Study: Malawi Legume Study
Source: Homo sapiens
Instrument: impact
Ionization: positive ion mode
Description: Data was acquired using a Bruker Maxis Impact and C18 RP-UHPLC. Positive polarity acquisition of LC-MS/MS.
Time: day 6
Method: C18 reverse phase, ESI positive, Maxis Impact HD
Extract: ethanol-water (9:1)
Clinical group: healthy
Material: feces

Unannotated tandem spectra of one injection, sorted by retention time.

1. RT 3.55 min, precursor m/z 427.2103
139.062/100
299.140/18
425.190/17
407.711/12
351.096/11
412.223/11
345.127/11
254.121/10
282.233/10
303.161/10
151.064/9
281.112/9
357.234/9
383.671/9

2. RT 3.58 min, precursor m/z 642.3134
642.309/100
602.027/25
582.014/10
458.734/9
266.119/9
415.047/9
350.100/8
241.096/8
110.072/7
167.057/7
246.751/7
329.218/7
577.660/7
591.313/7

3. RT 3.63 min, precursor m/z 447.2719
447.271/100
412.288/15
137.050/12
307.083/11
375.088/11
151.041/9
158.097/9
419.174/9
298.091/8
324.138/8
327.211/8
406.901/8
445.254/8
287.098/8

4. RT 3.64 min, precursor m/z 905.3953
905.396/100
597.219/9
889.344/4
447.783/4
761.432/4
876.444/4
751.501/4
587.309/4
716.758/3
891.382/3
425.055/3
147.044/3
468.309/3
274.144/3

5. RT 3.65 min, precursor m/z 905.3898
905.396/100
598.221/7
901.843/4
903.363/4
725.792/4
748.701/4
744.358/4
903.454/4
214.848/4
338.113/3
821.263/3
748.291/3
370.165/3
577.025/3

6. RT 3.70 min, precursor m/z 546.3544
546.351/100
511.336/19
486.212/18
528.330/13
434.202/10
229.159/9
411.069/9
159.103/9
360.229/9
434.073/9
474.237/9
406.187/9
425.655/9
107.069/8

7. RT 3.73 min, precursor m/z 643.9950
641.007/100
602.029/95
204.944/37
486.238/32
582.019/32
396.118/29
534.114/29
601.980/29
638.331/28
393.912/27
626.130/27
121.030/25
373.078/25
377.213/25

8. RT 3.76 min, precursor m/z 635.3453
387.192/100
589.304/71
465.230/59
464.212/53
511.269/46
301.153/31
346.191/30
510.263/29
389.205/28
512.274/28
313.133/26
388.193/23
357.147/21
120.081/20

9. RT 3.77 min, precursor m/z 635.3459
387.197/100
635.345/61
511.276/52
590.309/39
465.228/29
510.267/28
589.312/25
358.147/23
464.223/21
512.276/17
299.142/17
357.145/17
388.203/14
198.980/13

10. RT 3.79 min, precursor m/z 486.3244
486.318/100
359.169/17
283.238/15
253.197/15
360.165/14
196.133/13
421.472/12
427.955/12
307.038/11
484.237/11
364.182/11
432.291/11
413.306/11
454.196/11

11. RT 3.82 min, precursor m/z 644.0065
644.010/100
602.009/11
303.147/7
641.005/7
224.966/6
582.009/5
138.969/5
405.919/5
287.968/4
487.222/4
320.910/4
410.672/4
487.287/4
235.010/4

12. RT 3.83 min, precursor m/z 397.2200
272.128/100
273.134/26
212.107/14
289.154/10
395.192/9
199.097/8
230.115/7
377.018/7
257.097/6
366.995/6
149.011/6
200.094/5
290.152/5
199.946/4

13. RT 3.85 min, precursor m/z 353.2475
353.245/100
335.236/16
191.143/14
229.918/12
237.171/12
335.193/12
159.113/11
291.218/10
243.168/10
334.128/9
178.084/9
199.146/9
117.072/9
234.106/9

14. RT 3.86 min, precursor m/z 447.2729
447.277/100
299.006/12
166.091/11
401.106/10
441.040/9
430.760/9
359.243/9
133.064/8
241.179/8
260.040/8
136.006/8
185.095/8
233.026/8
323.207/8

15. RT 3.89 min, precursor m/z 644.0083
644.011/100
641.004/17
602.031/13
243.120/7
120.083/7
576.688/6
167.077/5
434.980/5
529.193/5
641.494/5
520.228/4
639.170/4
132.101/4
619.115/4

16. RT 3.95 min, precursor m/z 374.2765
355.263/100
356.266/31
213.162/12
374.279/12
159.118/8
121.104/7
261.185/6
119.087/6
214.168/6
133.103/5
147.116/5
199.146/5
227.185/4
355.205/4

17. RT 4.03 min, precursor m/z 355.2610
355.265/100
159.114/26
171.121/24
121.099/20
337.254/19
105.070/17
213.164/15
237.174/15
93.072/15
137.132/15
185.135/14
119.086/14
143.082/14
195.144/13

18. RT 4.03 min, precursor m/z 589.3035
589.300/100
343.166/39
464.221/28
465.223/27
346.192/25
587.288/18
348.207/17
466.233/14
333.183/9
421.239/8
344.170/7
406.214/7
467.235/7
331.166/5

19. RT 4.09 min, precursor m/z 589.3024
589.301/100
464.220/34
343.166/33
465.226/29
466.231/16
346.192/16
406.214/15
333.184/13
587.286/13
344.170/12
421.234/9
347.195/8
467.239/6
392.197/6

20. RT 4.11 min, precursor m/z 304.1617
148.076/100
273.164/27
126.091/16
166.084/15
149.086/12
232.069/12
291.165/12
159.120/10
213.054/7
274.087/7
223.052/7
224.838/7
180.101/7
267.148/7

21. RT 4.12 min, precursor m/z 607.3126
166.087/100
607.309/70
148.077/64
291.169/55
292.172/21
480.216/21
167.089/16
273.158/14
605.293/11
482.234/10
589.287/10
303.168/9
357.146/9
180.102/8

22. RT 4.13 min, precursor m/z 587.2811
464.215/100
343.165/84
587.289/74
346.191/68
465.220/66
333.187/41
348.206/41
344.178/39
463.204/37
585.275/32
406.209/29
462.200/29
421.240/29
404.200/24

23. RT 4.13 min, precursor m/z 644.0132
644.008/100
641.001/26
205.106/12
343.168/8
419.161/8
430.091/8
410.219/7
355.264/7
507.234/7
146.092/7
602.035/7
299.132/6
562.032/6
81.035/6

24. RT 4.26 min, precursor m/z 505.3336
505.333/100
86.102/12
503.288/10
214.109/10
503.361/9
146.095/8
482.384/7
302.141/7
503.396/7
481.978/7
409.109/6
418.721/6
147.038/6
428.131/6

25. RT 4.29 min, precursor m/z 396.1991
289.154/100
396.203/20
290.158/18
229.133/17
230.139/7
107.047/7
394.182/6
200.085/5
261.167/5
337.103/5
271.144/4
291.153/3
358.102/3
212.107/3

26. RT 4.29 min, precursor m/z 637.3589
222.111/100
347.199/45
133.098/23
180.104/16
348.200/16
443.168/15
224.130/13
626.348/12
422.135/12
625.938/12
223.115/11
532.518/11
609.278/11
305.817/11

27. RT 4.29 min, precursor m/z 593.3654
343.164/100
89.061/53
124.081/49
133.086/41
591.312/35
177.113/30
146.095/22
344.167/22
301.155/18
168.109/18
221.139/17
80.055/17
102.068/17
199.127/15

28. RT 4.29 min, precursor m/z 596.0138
133.087/100
89.059/88
177.111/68
102.068/60
124.081/42
87.045/37
80.057/24
146.096/24
168.108/22
199.131/22
155.098/21
221.134/19
188.102/19
166.096/18

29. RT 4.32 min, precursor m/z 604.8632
89.061/100
133.083/66
124.082/46
177.112/33
221.139/32
117.090/25
168.110/25
102.068/23
87.046/20
155.092/19
80.053/17
602.366/16
199.124/14
159.094/13

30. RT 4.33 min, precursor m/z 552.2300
529.214/100
133.087/59
413.238/48
530.217/44
395.223/38
431.242/36
511.208/34
124.081/27
493.191/26
89.061/23
102.068/17
414.235/13
552.235/12
177.110/12

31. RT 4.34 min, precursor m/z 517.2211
142.938/100
517.218/67
133.087/26
160.948/18
124.083/16
347.197/12
477.224/11
138.050/9
162.994/9
512.792/9
471.004/9
257.203/8
377.976/8
515.230/8

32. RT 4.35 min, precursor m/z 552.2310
529.213/100
413.237/42
511.207/29
395.227/25
431.251/24
530.215/21
493.195/18
133.087/15
124.081/11
414.245/10
432.255/9
494.208/8
531.209/6
155.103/5

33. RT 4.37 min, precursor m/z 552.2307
529.215/100
413.236/50
511.203/33
431.243/27
530.220/21
395.226/19
493.193/18
414.243/14
531.214/10
396.229/8
512.209/8
432.252/7
494.189/6
201.165/6

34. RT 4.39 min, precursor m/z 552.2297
529.214/100
413.237/55
530.214/29
395.225/27
431.245/26
493.193/26
511.204/22
414.237/14
512.204/10
531.214/7
175.146/6
432.263/6
202.169/5
396.228/5

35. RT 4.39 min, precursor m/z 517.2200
142.939/100
517.218/62
160.952/12
102.069/12
89.062/11
144.931/10
506.175/9
144.886/8
467.746/8
514.372/7
291.149/6
227.157/6
485.302/6
479.660/6

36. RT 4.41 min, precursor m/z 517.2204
142.939/100
517.222/46
514.392/11
358.286/10
362.242/9
452.743/7
331.120/6
369.187/5
400.138/5
446.260/5
515.394/5
160.952/5
129.104/5
514.303/5

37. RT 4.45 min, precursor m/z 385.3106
385.309/100
159.119/19
367.302/12
349.289/11
129.094/10
201.169/10
147.120/9
189.166/8
285.252/8
109.103/8
123.114/8
254.203/7
255.206/7
84.017/7

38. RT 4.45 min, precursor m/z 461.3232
461.322/100
146.126/7
218.063/7
441.283/7
421.283/6
450.244/6
163.088/6
191.183/6
84.087/6
161.141/6
409.293/6
145.076/6
124.079/6
308.137/6

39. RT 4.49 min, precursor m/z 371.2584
371.257/100
353.247/20
355.265/8
349.003/5
211.150/5
265.196/5
360.012/5
337.231/5
335.231/4
354.253/4
121.100/4
329.001/4
199.153/4
358.011/4

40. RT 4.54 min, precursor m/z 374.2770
355.263/100
356.267/33
374.277/10
239.180/10
254.203/7
245.153/7
213.164/7
159.117/6
199.148/6
145.101/6
337.253/5
273.185/4
227.143/4
357.268/4

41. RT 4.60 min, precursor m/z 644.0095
644.007/100
641.499/13
555.289/12
340.176/12
602.028/9
640.997/9
538.005/8
573.261/8
298.124/8
562.035/8
521.189/8
306.153/7
415.959/7
452.179/7

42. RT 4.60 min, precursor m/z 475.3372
475.341/100
473.320/20
432.244/13
397.018/12
259.149/10
270.972/10
367.232/10
451.766/10
408.123/9
137.087/9
234.199/9
401.277/9
407.231/9
149.096/8

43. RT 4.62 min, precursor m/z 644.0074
644.005/100
641.017/27
602.025/10
603.034/10
569.637/9
403.006/9
557.504/8
622.195/8
559.749/8
147.044/8
203.112/8
274.066/8
541.020/8
177.060/7

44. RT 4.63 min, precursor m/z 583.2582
583.256/100
297.124/57
142.940/20
558.028/20
298.127/15
180.082/10
344.146/10
523.233/9
243.076/9
363.118/8
468.013/8
211.123/8
210.115/7
378.066/7

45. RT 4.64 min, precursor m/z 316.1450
149.060/100
180.101/38
240.049/12
150.061/12
304.156/10
196.063/9
239.081/7
166.091/7
124.075/6
149.003/6
138.091/6
181.099/6
148.928/6
214.075/6

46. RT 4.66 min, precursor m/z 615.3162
615.313/100
313.151/61
202.086/39
325.148/38
413.236/27
314.154/22
511.199/21
493.203/16
613.295/14
289.943/14
395.235/13
326.154/11
529.220/11
540.020/10

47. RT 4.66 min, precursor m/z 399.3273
381.315/100
363.298/26
382.318/22
185.132/19
180.102/17
213.165/17
81.069/17
145.103/17
146.105/17
357.246/16
385.922/15
227.179/14
245.199/14
353.271/14

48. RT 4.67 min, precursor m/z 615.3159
615.314/100
313.153/62
325.156/32
202.084/29
511.194/24
413.233/21
395.220/20
613.290/17
314.155/17
493.196/13
246.918/13
512.210/12
490.234/11
146.063/11

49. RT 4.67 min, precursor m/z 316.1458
149.059/100
150.061/46
105.032/28
180.099/28
246.152/21
240.056/20
303.167/19
81.070/15
298.118/14
237.151/13
265.155/10
244.054/10
275.152/9
132.993/9

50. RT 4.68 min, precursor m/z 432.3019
432.296/100
136.063/87
137.048/31
381.321/17
399.321/14
139.110/10
414.291/8
133.104/8
161.136/7
279.249/6
299.035/5
172.041/5
386.148/5
417.337/4

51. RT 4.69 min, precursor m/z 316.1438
149.059/100
180.106/20
258.062/13
303.160/11
255.161/11
124.077/8
228.140/8
266.197/8
141.096/7
210.148/7
304.145/7
181.075/6
241.048/6
258.121/6

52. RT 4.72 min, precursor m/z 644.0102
644.003/100
641.503/19
641.012/16
602.029/14
603.039/13
124.081/12
472.539/12
555.265/11
319.179/11
252.939/10
585.497/10
590.032/10
641.261/10
111.104/9

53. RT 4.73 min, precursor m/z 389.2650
389.266/100
353.249/17
119.089/13
354.251/13
349.000/10
243.938/10
163.113/9
266.951/9
355.229/9
106.059/9
346.101/9
373.225/8
387.242/8
355.264/8

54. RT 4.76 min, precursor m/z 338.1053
186.049/100
81.072/97
243.025/94
166.085/90
297.153/90
95.088/84
313.199/84
319.758/84
304.172/81
317.104/81
203.020/77
109.032/74
335.997/74
240.003/68

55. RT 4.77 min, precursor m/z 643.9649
641.008/100
594.539/58
299.137/56
602.016/55
583.115/49
201.165/46
470.121/46
585.472/46
227.119/45
223.158/44
281.061/44
134.014/42
219.071/42
153.095/39

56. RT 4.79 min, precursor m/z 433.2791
433.283/100
137.046/75
415.272/43
416.271/16
413.165/9
431.309/8
399.149/8
265.970/8
399.328/8
159.082/7
343.989/7
397.315/7
378.193/7
391.276/7

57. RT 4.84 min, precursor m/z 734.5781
184.074/100
622.044/24
407.706/12
431.025/12
709.065/12
732.668/12
275.328/11
349.189/11
485.144/11
601.725/11
434.675/11
695.957/11
591.741/10
623.042/10

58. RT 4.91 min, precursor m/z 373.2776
247.927/100
373.283/94
349.005/90
355.274/80
358.005/59
355.952/58
338.005/56
251.922/54
338.989/54
329.003/49
359.012/49
135.118/44
290.932/43
341.003/42

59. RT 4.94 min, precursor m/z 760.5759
184.074/100
185.075/10
475.166/10
299.137/10
301.159/5
157.135/4
567.156/4
592.860/4
524.799/4
755.823/4
526.093/3
603.176/3
271.140/3
414.280/3

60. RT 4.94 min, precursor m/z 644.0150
644.016/100
602.022/25
351.125/12
506.373/9
641.010/9
368.657/8
436.021/8
549.640/8
340.999/8
510.576/7
269.878/7
537.309/7
582.026/7
206.928/7

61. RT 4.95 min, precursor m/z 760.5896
184.073/100
760.584/73
299.139/18
475.182/10
476.169/7
185.075/6
689.904/5
734.056/4
328.253/4
104.102/4
551.689/3
626.640/3
634.997/3
405.173/3

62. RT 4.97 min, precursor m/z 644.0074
644.009/100
641.004/28
603.034/16
602.029/11
319.924/10
194.060/8
404.195/7
407.234/7
411.738/7
528.143/7
194.964/6
625.361/6
641.508/6
202.985/6

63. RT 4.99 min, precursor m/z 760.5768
184.074/100
760.581/51
299.140/20
475.174/10
185.077/9
573.453/5
140.068/5
622.032/4
482.882/3
264.874/3
294.028/3
86.094/3
378.668/3
497.422/3

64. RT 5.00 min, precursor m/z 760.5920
184.073/100
760.587/46
299.143/18
185.076/11
475.178/6
301.156/4
300.134/4
347.089/3
476.178/3
271.145/3

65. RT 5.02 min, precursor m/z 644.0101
644.013/100
624.409/11
201.016/11
524.982/11
433.082/9
365.269/8
602.022/8
637.160/8
378.130/8
445.463/8
329.159/7
629.415/7
562.903/7
195.110/7

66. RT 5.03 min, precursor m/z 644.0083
644.012/100
641.007/14
641.509/12
526.831/7
602.005/6
577.179/6
145.031/5
217.144/5
152.104/5
254.932/5
641.215/5
234.114/5
497.184/5
521.489/5

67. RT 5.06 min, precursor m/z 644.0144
644.011/100
641.007/19
129.103/13
523.070/12
487.032/10
602.021/10
168.988/9
600.614/9
360.766/9
434.195/9
430.155/9
539.178/9
136.080/8
307.979/8

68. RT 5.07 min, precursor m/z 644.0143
644.005/100
641.015/12
641.519/7
157.112/5
274.924/5
391.192/4
400.917/4
528.314/4
433.089/4
583.283/4
344.392/4
473.054/4
199.993/4
287.139/4

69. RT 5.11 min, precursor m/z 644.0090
644.010/100
229.924/11
634.678/10
641.108/10
603.998/10
362.169/9
606.718/9
471.215/9
177.114/8
322.954/8
520.871/8
197.141/8
247.904/8
357.172/8

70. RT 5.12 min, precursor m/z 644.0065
644.008/100
641.000/21
603.864/9
305.092/8
541.106/8
131.124/7
438.077/7
207.003/7
520.235/7
127.054/7
287.038/7
639.353/7
232.087/6
344.042/6

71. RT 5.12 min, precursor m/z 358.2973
358.296/100
85.028/22
299.221/13
330.846/13
340.999/12
279.227/12
165.112/11
115.082/10
340.227/10
238.872/10
218.071/10
316.044/10
130.086/9
150.075/9

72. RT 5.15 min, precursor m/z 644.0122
644.015/100
602.019/19
427.214/17
420.307/13
556.009/13
229.157/12
354.402/12
259.136/11
330.116/11
428.504/11
265.979/10
271.208/10
356.110/10
412.783/10

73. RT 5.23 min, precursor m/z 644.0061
644.009/100
641.004/23
501.171/14
244.179/13
245.042/13
593.275/12
594.957/11
81.016/11
121.067/11
641.320/11
299.053/11
151.006/10
456.657/10
486.231/10

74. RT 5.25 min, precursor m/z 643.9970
135.122/100
391.991/98
247.001/76
492.073/76
224.045/72
567.092/67
242.887/63
173.097/61
371.100/61
532.935/61
588.111/61
289.060/59
537.983/57
561.019/57

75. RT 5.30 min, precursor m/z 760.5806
184.073/100
760.583/25
125.000/6

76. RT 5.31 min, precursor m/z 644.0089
644.013/100
602.022/16
197.046/9
500.118/9
169.095/8
192.031/8
333.150/8
611.332/7
255.147/7
305.134/7
518.047/7
579.691/7
638.098/7
213.146/7

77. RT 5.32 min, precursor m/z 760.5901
184.073/100
760.585/27
185.079/8
125.000/7

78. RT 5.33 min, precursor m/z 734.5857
184.073/100

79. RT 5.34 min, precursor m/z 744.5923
184.073/100
744.594/47
603.527/14
724.073/11
137.013/9
271.050/9
532.405/8
111.117/8
413.232/8
185.086/8
611.058/8
221.752/7
482.249/7
433.140/7

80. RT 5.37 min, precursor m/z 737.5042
184.074/100
737.506/28
734.574/23
735.573/18
735.507/5
125.002/5
704.748/4
185.085/4
671.307/3

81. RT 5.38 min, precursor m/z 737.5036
184.073/100
737.501/90
734.569/32
735.578/26
125.001/11
185.075/9
734.506/8
337.211/4
735.638/4

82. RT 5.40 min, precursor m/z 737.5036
737.502/100
184.073/98
734.566/33
735.580/26
185.080/7
184.039/6

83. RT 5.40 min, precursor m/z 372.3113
297.992/100
268.265/98
247.932/91
85.032/89
372.308/86
359.015/69
348.004/65
357.016/54
334.942/49
191.956/44
243.938/44
348.930/42
349.001/42
144.100/41

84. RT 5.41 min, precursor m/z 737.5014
737.501/100
184.073/93
734.575/25
735.576/15
86.097/4

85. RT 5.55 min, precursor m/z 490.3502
490.353/100
487.289/14
127.902/11
145.057/11
419.179/10
86.101/9
355.005/8
411.887/8
133.097/8
231.190/8
291.031/8
448.488/8
416.826/7
136.070/7

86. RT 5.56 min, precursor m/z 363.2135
363.213/100
322.114/4
340.963/4
135.114/3
202.140/3
222.944/3
281.143/3
344.037/3
213.004/3
107.085/3
222.044/3
337.193/2
341.912/2
243.092/2

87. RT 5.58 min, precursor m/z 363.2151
363.213/100
339.212/10
361.175/8
358.240/8
129.103/7
213.986/7
318.249/6
184.924/6
337.119/6
252.055/5
347.267/5
246.918/4

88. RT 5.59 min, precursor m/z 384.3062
384.308/100
217.199/14
367.330/13
85.024/11
264.264/10
117.996/10
366.311/10
382.109/10
165.165/9
144.098/9
314.199/9
139.035/8
215.182/8
284.249/8

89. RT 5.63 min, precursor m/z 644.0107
644.010/100
539.273/41
195.958/19
542.259/18
598.309/16
557.269/16
521.257/15
190.955/15
616.332/13
154.933/11
164.923/11
213.969/11
339.296/11
618.331/10

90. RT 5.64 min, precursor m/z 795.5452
795.545/100
184.075/23
142.940/11
340.297/8
639.453/5
351.234/5
536.242/5
341.306/4
185.977/4
514.884/4
386.351/4
427.157/4
492.209/4
608.994/4

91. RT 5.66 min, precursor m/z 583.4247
583.426/100
329.200/78
347.215/47
311.188/47
293.179/18
330.205/17
312.199/13
208.062/12
315.193/8
348.208/7
329.156/7
473.166/6
117.997/6
331.206/6
